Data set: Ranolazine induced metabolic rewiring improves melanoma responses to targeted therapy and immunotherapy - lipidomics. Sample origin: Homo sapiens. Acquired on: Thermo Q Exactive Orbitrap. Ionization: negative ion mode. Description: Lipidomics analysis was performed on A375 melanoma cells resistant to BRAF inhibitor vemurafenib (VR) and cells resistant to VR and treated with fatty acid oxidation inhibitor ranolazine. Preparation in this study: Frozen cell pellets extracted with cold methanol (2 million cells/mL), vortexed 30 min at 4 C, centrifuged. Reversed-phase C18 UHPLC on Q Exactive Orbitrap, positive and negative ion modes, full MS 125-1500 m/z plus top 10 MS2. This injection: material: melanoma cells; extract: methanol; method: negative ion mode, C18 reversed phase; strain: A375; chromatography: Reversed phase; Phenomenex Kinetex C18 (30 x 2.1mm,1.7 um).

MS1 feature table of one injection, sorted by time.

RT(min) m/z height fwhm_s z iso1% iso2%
4.51 526.2529 5.0e4 60 - - -
4.51 543.2814 3.5e4 17 - - -
4.51 552.2670 3.4e4 23 - - -
4.51 425.2917 3.0e4 8 - - -
4.51 272.1227 2.9e4 2 - - -
4.51 431.2659 2.7e4 13 - - -
4.51 573.3289 2.5e4 5 - - -
4.51 587.3064 2.5e4 3 - - -
4.51 191.8579 2.5e4 8 - - -
4.51 193.0866 2.5e4 5 - - -
4.51 209.1181 2.4e4 4 - - -
4.51 415.2710 2.4e4 2 - - -
4.51 510.2201 2.4e4 3 - - -
4.51 216.0130 2.3e4 2 - - -
4.52 288.0313 9.2e4 57 - - -
4.52 292.0621 7.4e4 28 - - -
4.52 459.2243 7.1e4 71 - - -
4.52 427.1982 5.1e4 57 - - -
4.52 463.2566 3.6e4 27 - - -
4.52 194.0490 3.4e4 21 - - -
4.52 559.3135 3.2e4 21 - - -
4.52 454.1941 2.9e4 6 - - -
4.52 229.1810 2.7e4 25 - - -
4.52 281.1250 2.4e4 6 - - -
4.53 503.2508 5.4e4 62 - - -
4.53 166.9931 4.4e4 65 - - -
4.53 513.2698 3.4e4 22 - - -
4.53 225.1495 3.1e4 19 - - -
4.53 512.2361 3.0e4 25 - - -
4.53 300.1540 2.8e4 10 - - -
4.53 495.2824 2.7e4 3 - - -
4.53 203.0921 2.4e4 5 - - -
4.53 269.1037 5.3e4 67 - - -
4.53 315.2180 3.1e4 3 - - -
4.54 473.2401 8.1e4 66 - - -
4.54 461.2770 4.2e4 58 - - -
4.54 443.1933 4.2e4 59 - - -
4.54 297.0986 3.7e4 40 - - -
4.54 461.2043 3.3e4 28 - - -
4.54 492.2093 2.8e4 10 - - -
4.54 391.2348 2.7e4 9 - - -
4.54 211.1086 2.5e4 4 - - -
4.55 357.1565 7.6e4 78 - - -
4.55 277.0673 4.2e4 22 - - -
4.55 487.2186 3.9e4 54 - - -
4.55 531.2442 3.1e4 19 - - -
4.55 304.0865 2.5e4 4 - - -
4.55 339.1457 4.4e4 60 - - -
4.55 435.2612 4.0e4 42 - - -
4.55 340.2039 3.2e4 13 - - -
4.56 207.1389 4.5e4 63 - - -
4.56 321.1560 4.4e4 58 - - -
4.56 411.3124 3.4e4 21 - - -
4.56 216.0956 3.0e4 27 - - -
4.56 535.2771 2.8e4 14 - - -
4.56 288.9955 2.7e4 14 - - -
4.56 374.1914 2.6e4 14 - - -
4.56 246.1067 2.4e4 7 - - -
4.56 477.2345 4.3e4 57 - - -
4.56 159.1019 2.8e4 14 - - -
4.56 496.2411 2.8e4 5 - - -
4.56 153.0549 2.6e4 3 - - -
4.56 295.1190 2.6e4 4 - - -
4.56 401.1462 2.4e4 3 - - -
4.58 517.3027 4.6e4 56 - - -
4.58 573.2923 3.1e4 20 - - -
4.58 509.3626 2.9e4 9 - - -
4.58 358.1964 2.7e4 4 - - -
4.58 311.1869 2.7e4 13 - - -
4.58 513.3073 2.7e4 3 - - -
4.58 363.1670 2.5e4 15 - - -
4.58 164.0710 2.4e4 3 - - -
4.58 131.0703 2.4e4 4 - - -
4.58 477.2504 1.1e5 63 1 26 -
4.58 285.1349 9.5e4 97 - - -
4.58 405.2140 5.9e4 67 - - -
4.58 405.1782 4.4e4 57 - - -
4.58 439.3802 3.6e4 54 - - -
4.58 318.1644 3.4e4 25 - - -
4.58 469.2445 3.3e4 16 - - -
4.58 239.2018 2.9e4 8 - - -
4.58 204.9729 2.8e4 17 - - -
4.58 347.1357 2.8e4 9 - - -
4.58 464.1783 2.8e4 5 - - -
4.58 522.2205 2.5e4 4 - - -
4.58 181.0535 2.4e4 3 - - -
4.58 506.2247 2.4e4 3 - - -
4.59 457.2090 4.6e4 63 - - -
4.59 367.1769 2.5e4 3 - - -
4.60 297.1350 6.8e4 67 - - -
4.60 335.1719 2.8e4 13 - - -
4.60 557.2978 2.5e4 8 - - -
4.60 250.1451 2.4e4 18 - - -
4.60 495.4431 3.9e4 59 - - -
4.60 316.1488 2.9e4 3 - - -
4.60 481.4270 2.4e4 3 - - -
4.61 537.4898 2.9e4 9 - - -
4.62 415.1616 2.8e4 11 - - -
4.62 323.1506 2.6e4 9 - - -
4.62 413.2916 2.5e4 5 - - -
